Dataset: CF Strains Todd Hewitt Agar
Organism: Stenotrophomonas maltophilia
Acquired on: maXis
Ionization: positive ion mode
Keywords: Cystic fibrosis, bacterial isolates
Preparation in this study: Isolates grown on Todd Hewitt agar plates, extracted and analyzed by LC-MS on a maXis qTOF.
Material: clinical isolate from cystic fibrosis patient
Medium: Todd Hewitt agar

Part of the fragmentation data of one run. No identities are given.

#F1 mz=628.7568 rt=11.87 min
586.4376 100; 587.4412 29; 530.3751 21; 474.3128 13; 186.1257 9; 625.3859 9; 175.1392 9; 624.4411 7; 198.1214 6; 173.1548 6; 401.2851 6; 309.2586 6; 215.1451 6; 247.1958 6; 157.0868 6; 585.9098 6; 172.1205 5; 311.3036 5; 318.1878 5; 347.8518 5; 556.0900 5; 626.4229 5

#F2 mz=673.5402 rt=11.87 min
474.3090 100; 530.3768 73; 586.4392 62; 475.3154 59; 587.4432 29; 531.3777 18; 88.1169 16; 418.2434 15; 671.4981 15; 420.2566 15; 454.3172 13; 671.4429 13; 670.4899 13; 256.0661 12; 656.3737 12; 254.9444 11; 671.5435 11; 129.1436 11; 670.9493 11; 394.8914 11; 474.7232 11; 548.4424 11

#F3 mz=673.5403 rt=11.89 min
530.3737 100; 587.4395 66; 586.4357 60; 531.3806 59; 474.3088 46; 670.5013 30; 622.6086 21; 155.9650 19; 670.9520 19; 532.3724 18; 670.4353 18; 523.2581 18; 312.3036 16; 613.5298 16; 621.3592 16; 298.6841 15; 475.3188 15; 207.1019 15; 343.2285 15; 419.2460 15; 545.4941 15; 219.1210 15

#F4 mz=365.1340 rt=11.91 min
183.1836 100; 324.3288 59; 95.0846 51; 96.0792 50; 107.0873 48; 140.8981 48; 293.0352 45; 227.0273 41; 66.9694 40; 191.0694 39; 319.2164 39; 282.0031 39; 184.8892 38; 238.9975 37; 363.2300 36; 259.0741 33; 90.9854 27; 363.1428 23

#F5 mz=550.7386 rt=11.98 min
550.7399 100; 548.4447 16; 197.1550 12; 510.4906 10; 191.0699 9; 243.9917 9; 216.9684 9; 475.3951 9; 128.0985 9; 183.2154 9; 235.2161 9; 296.3166 9; 47.9869 9; 177.1021 9; 547.4277 8; 173.1818 8; 481.3393 8; 227.0018 8; 504.4132 8; 221.1770 8; 303.3393 8; 351.0848 8

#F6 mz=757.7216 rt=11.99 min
757.7200 100; 645.5742 15; 544.4720 11; 200.1646 9; 448.3810 9; 157.1326 9; 291.2902 9; 87.0647 9; 355.1379 8; 673.6301 8; 173.1870 7; 375.9089 7; 432.3153 7; 670.0898 7; 299.1242 7; 135.1412 7; 195.0447 7; 534.6815 7; 294.3350 7; 313.2776 7; 690.6606 7; 496.4310 6

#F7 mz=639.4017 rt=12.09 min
639.4068 100; 637.5475 19; 254.1467 18; 135.0046 18; 288.1609 16; 311.2876 15; 354.3431 15; 107.9691 15; 470.2565 14; 549.3611 14; 500.3788 14; 637.3594 14; 242.2806 14; 200.9535 14; 234.9753 14; 399.1033 14; 174.0495 14; 637.3917 13; 113.1314 13; 211.0879 13; 216.9171 13; 225.2237 13

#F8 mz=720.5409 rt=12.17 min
720.5429 100; 608.4158 31; 497.2809 28; 496.2955 19; 324.1471 16; 498.2862 16; 242.8553 16; 364.7103 15; 260.1352 15; 226.9471 15; 151.1105 14; 173.1210 14; 564.4232 14; 289.2000 14; 173.0844 13; 243.9377 13; 279.1470 13; 608.4800 13; 717.5394 13; 548.4164 13; 609.4182 13; 222.8777 13

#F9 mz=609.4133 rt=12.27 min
609.4158 100; 479.2730 93; 371.1613 80; 424.2431 58; 606.4315 58; 255.1187 51; 173.1573 49; 186.1228 47; 606.9598 45; 262.9509 45; 356.8481 44; 345.7598 43; 545.5222 43; 174.0714 42; 104.9913 42; 606.4943 42; 607.3643 42; 576.3696 41; 442.0910 40; 480.2701 40; 537.5238 40; 606.3669 40

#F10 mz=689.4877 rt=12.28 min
689.4897 100; 577.3661 27; 686.4276 18; 687.4427 17; 686.5518 11; 310.0779 10; 315.0544 10; 377.0911 10; 242.2873 9; 332.8316 9; 498.2880 9; 646.4536 9; 353.2193 9; 362.9356 9; 465.2412 9; 278.3275 9; 284.9027 9; 130.1519 9; 383.2851 9; 166.1265 9; 226.9447 8; 309.0146 8

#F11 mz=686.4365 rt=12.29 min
683.4265 100; 686.4328 80; 684.4283 57; 684.5457 41; 497.2745 35; 619.5320 29; 132.1050 29; 91.9620 27; 125.9745 27; 244.9669 27; 133.0870 24; 539.4244 24; 376.3850 23; 89.0609 22; 408.2645 22; 516.9658 22; 142.8908 21; 684.0081 21; 684.4963 21; 193.0902 21; 287.1924 21; 295.1250 21

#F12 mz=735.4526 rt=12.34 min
735.4493 100; 733.5456 28; 673.1183 19; 733.6941 15; 309.1445 15; 642.4832 14; 139.0722 14; 353.2574 14; 732.5726 14; 615.6256 14; 380.2330 14; 621.4348 14; 481.2914 13; 512.9969 13; 611.1011 13; 107.9628 13; 447.3158 13; 532.7837 13; 215.1447 13; 314.8716 13; 233.1745 12; 205.1428 12

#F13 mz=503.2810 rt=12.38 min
503.2797 100; 457.2733 21; 216.9238 20; 399.2349 17; 158.9634 17; 137.0619 16; 501.4671 16; 132.9895 14; 329.1887 14; 400.2381 13; 166.1561 13; 176.0621 12; 213.0054 12; 300.0670 12; 230.9865 12; 261.1263 12; 501.3948 12; 460.2811 12; 172.9820 12; 501.3024 12; 179.1782 11; 350.8016 11

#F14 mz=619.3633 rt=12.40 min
619.3680 100; 616.5751 28; 573.3503 28; 188.1106 24; 371.2416 22; 588.0089 22; 210.1122 19; 162.9989 19; 355.7260 18; 617.5536 18; 176.0650 17; 299.2032 17; 337.9603 17; 371.1726 17; 262.9604 16; 243.1273 16; 442.9482 16; 582.3621 16; 106.9681 16; 217.9250 16; 428.1006 16; 467.1989 16

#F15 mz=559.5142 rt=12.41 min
515.3184 100; 559.5161 92; 557.4395 47; 81.0718 39; 90.9779 36; 86.0964 35; 162.0485 35; 257.1070 35; 299.3029 35; 158.9709 33; 363.1620 33; 227.0364 32; 229.0026 32; 371.1765 32; 395.2900 31; 444.9545 31; 133.0009 30; 213.1649 29; 226.9510 29; 458.3083 29; 283.2565 28; 223.1265 28

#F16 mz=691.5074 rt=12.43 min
689.4924 100; 691.5048 75; 577.3698 17; 579.3842 13; 200.1686 11; 689.4427 9; 162.0507 9; 171.9582 9; 134.9988 9; 174.0552 9; 580.4207 9; 284.8507 8; 559.5061 8; 161.1182 8; 176.0647 8; 191.1295 8; 465.2356 8; 493.3656 7; 687.4572 7; 465.1891 7; 467.2521 7; 573.7302 7

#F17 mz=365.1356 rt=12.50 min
365.1323 100; 224.1233 74; 252.8260 64; 161.0234 58; 264.0361 58; 347.2413 54; 183.1899 50; 96.0821 49; 209.0297 47; 360.7203 44; 337.2348 42; 350.3302 42; 162.0492 41; 361.1471 40; 305.1168 38; 324.3207 38; 298.2664 36; 323.2012 30

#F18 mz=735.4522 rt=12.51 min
735.4545 100; 733.5390 39; 272.1931 25; 391.2623 22; 162.0542 20; 732.4420 20; 410.2682 20; 605.4443 18; 186.1208 18; 733.4268 17; 157.1247 17; 281.8542 17; 371.1550 17; 733.6119 17; 272.9512 16; 148.0788 16; 375.2296 16; 617.3594 16; 120.0825 15; 559.5002 15; 698.4404 15; 123.1208 14

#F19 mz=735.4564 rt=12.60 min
735.4459 100; 706.8234 15; 279.1936 13; 391.2568 13; 496.3400 12; 710.4908 11; 171.0818 11; 316.2022 11; 321.9406 11; 379.2370 11; 429.2769 11; 254.0759 11; 345.2029 11; 577.5776 11; 521.4032 11; 115.0775 10; 418.9706 10; 687.5235 10; 733.5609 10; 186.1315 10; 445.2369 10; 233.1342 10

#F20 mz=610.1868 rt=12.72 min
355.0691 100; 299.0633 54; 239.0964 50; 221.0846 43; 285.0114 39; 356.0710 31; 167.0576 25; 357.0664 25; 149.0451 24; 418.9960 21; 300.0629 20; 286.0139 20; 402.9923 17; 147.0656 17; 358.0722 16; 415.0523 15; 281.0510 14; 344.9801 14; 374.0842 12; 401.9940 11; 236.0032 10; 416.0440 10

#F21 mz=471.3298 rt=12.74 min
471.3305 100; 116.0520 19; 286.0351 19; 345.2628 18; 219.7642 16; 235.9753 16; 414.4145 16; 274.2735 15; 88.0613 15; 172.1134 15; 469.3880 15; 269.1160 15; 387.2430 15; 453.2520 15; 469.1069 15; 389.3034 15; 468.5387 15; 162.0494 14; 317.9588 14; 469.2404 13; 173.1137 13; 90.9784 13

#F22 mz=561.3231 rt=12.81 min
561.3220 100; 559.3776 43; 559.5167 36; 515.3160 24; 516.3273 16; 226.9528 14; 340.9310 13; 283.2133 12; 327.2765 12; 179.9002 12; 261.9334 12; 360.1946 11; 390.0905 11; 521.3732 11; 211.1903 11; 559.2889 11; 313.2990 11; 296.1509 10; 135.0008 10; 213.0113 10; 427.3200 10; 65.9744 10

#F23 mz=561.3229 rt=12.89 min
561.3196 100; 559.3781 64; 559.5154 31; 515.3154 13; 558.4708 13; 423.7681 11; 302.0018 11; 396.1243 11; 299.0999 11; 310.3184 11; 176.0624 11; 164.0665 10; 457.2662 10; 158.1198 10; 216.9254 9; 521.4008 9; 231.0679 9; 241.1043 9; 436.6986 9; 503.2758 9; 559.5730 9; 394.3340 8

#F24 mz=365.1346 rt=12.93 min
136.0766 100; 324.3368 97; 347.2060 81; 183.1888 79; 184.8905 74; 236.2332 72; 363.2902 68; 350.3245 62; 280.1132 60; 169.1131 53; 265.1372 40; 130.1572 38; 292.1984 37; 185.0879 34; 248.8387 34

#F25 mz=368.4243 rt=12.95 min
368.4245 100; 324.3243 12; 325.3291 9; 165.0762 6; 83.0510 5; 194.7893 5; 187.1417 4; 149.1521 4; 366.3103 4; 132.9875 4; 123.0787 4; 137.1320 4; 239.7610 4; 85.1034 4; 306.2425 3; 349.3204 3; 119.0824 3; 241.8866 3; 137.0575 3; 250.2592 3; 286.0578 3; 261.0755 3

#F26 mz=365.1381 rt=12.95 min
100.1121 100; 298.1046 100; 324.3242 98; 363.2160 95; 203.1082 90; 150.0323 80; 302.3274 44; 282.3346 39

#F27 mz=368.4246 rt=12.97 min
368.4239 100; 324.3218 14; 252.2699 5; 364.0844 5; 284.2957 4; 54.0237 4; 325.3238 4; 213.7843 4; 109.1029 4; 119.1085 4; 127.0223 3; 366.3373 3; 323.2367 3; 228.8621 3; 241.1669 3; 351.6969 3; 279.2270 3; 366.2307 3; 300.2815 3; 123.1185 3; 175.1569 3; 365.2423 2

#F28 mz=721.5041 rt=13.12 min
685.4340 100; 551.3265 12; 664.4520 11; 607.3899 9; 135.0031 8; 552.3286 7; 175.1301 6; 373.2401 6; 496.2693 6; 718.5450 5; 719.5735 5; 685.5372 5; 107.9647 5; 495.2680 5; 703.5908 4; 627.4199 4; 186.1211 4; 447.2851 4; 663.5741 4; 198.9841 4; 244.1577 4; 501.8323 4

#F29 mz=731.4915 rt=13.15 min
686.4385 100; 687.4447 79; 688.4475 21; 226.9490 13; 689.4547 12; 685.4288 8; 552.3234 8; 158.9689 7; 608.3846 6; 728.4728 5; 607.3910 5; 663.0177 4; 88.0443 4; 336.9826 4; 216.9359 4; 727.9612 4; 529.0005 4; 184.8860 4; 312.0588 4; 175.0279 4; 268.9556 4; 687.0388 4

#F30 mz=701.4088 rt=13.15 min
226.9501 100; 701.4113 47; 243.9409 28; 698.9518 22; 699.4765 21; 158.9619 21; 216.9222 18; 82.9478 15; 157.1220 15; 355.2849 15; 699.8221 14; 363.9364 14; 467.8193 14; 90.9763 14; 167.0161 14; 216.9583 14; 134.9988 13; 171.1026 13; 699.6644 13; 200.9458 13; 207.0225 13; 235.9014 13

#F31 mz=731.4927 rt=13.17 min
686.4424 100; 687.4440 97; 688.4467 25; 685.4333 16; 158.9663 13; 607.4052 11; 329.2377 10; 320.8665 9; 226.9514 9; 90.9823 9; 106.0661 8; 685.5050 8; 495.2715 8; 727.4698 8; 303.9763 7; 215.1504 7; 318.3386 7; 689.4467 7; 147.1180 7; 610.0581 6; 687.1872 6; 342.8995 6

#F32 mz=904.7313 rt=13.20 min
242.2832 100; 226.9508 45; 362.9246 45; 430.9129 26; 498.9008 21; 634.8884 20; 566.8909 20; 663.4609 19; 247.1617 16; 294.9382 15; 607.3820 14; 238.2514 13; 430.9845 12; 242.1281 12; 664.4552 12; 608.4063 11; 551.3387 11; 200.9497 10; 89.0620 10; 126.0005 9; 279.1706 9; 107.9639 9

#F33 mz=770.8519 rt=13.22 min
226.9498 100; 362.9247 49; 430.9077 28; 294.9404 23; 158.9636 15; 216.9207 10; 89.0655 9; 90.9799 9; 364.7743 8; 243.9373 8; 405.8337 8; 428.1917 8; 430.8555 8; 686.4384 8; 706.9965 8; 111.0632 8; 420.8763 8; 364.4364 8; 429.2907 8; 563.8282 8; 373.1212 8; 608.8715 8

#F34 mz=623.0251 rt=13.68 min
623.0291 100; 540.0071 75; 372.9024 48; 517.9156 44; 173.0162 41; 566.7870 40; 204.9536 38; 475.1305 38; 237.0504 36; 602.6431 36; 446.8524 35; 338.7176 35; 167.0184 34; 462.7798 34; 544.7800 34; 331.9576 33; 252.9265 33; 168.0038 32; 479.9177 32; 481.0070 32; 158.0151 31; 413.9758 31

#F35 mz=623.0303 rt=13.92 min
125.9898 100; 396.9841 89; 215.0589 86; 466.9375 82; 583.4105 79; 512.0062 67; 389.4784 66; 447.8070 66; 307.9491 65; 468.3433 64; 114.0899 62; 523.8138 62; 455.9247 61; 212.9186 60; 252.2031 60; 457.5136 59; 477.9928 59; 530.9951 59; 288.9361 58; 436.9986 58; 509.9706 57; 531.2471 57
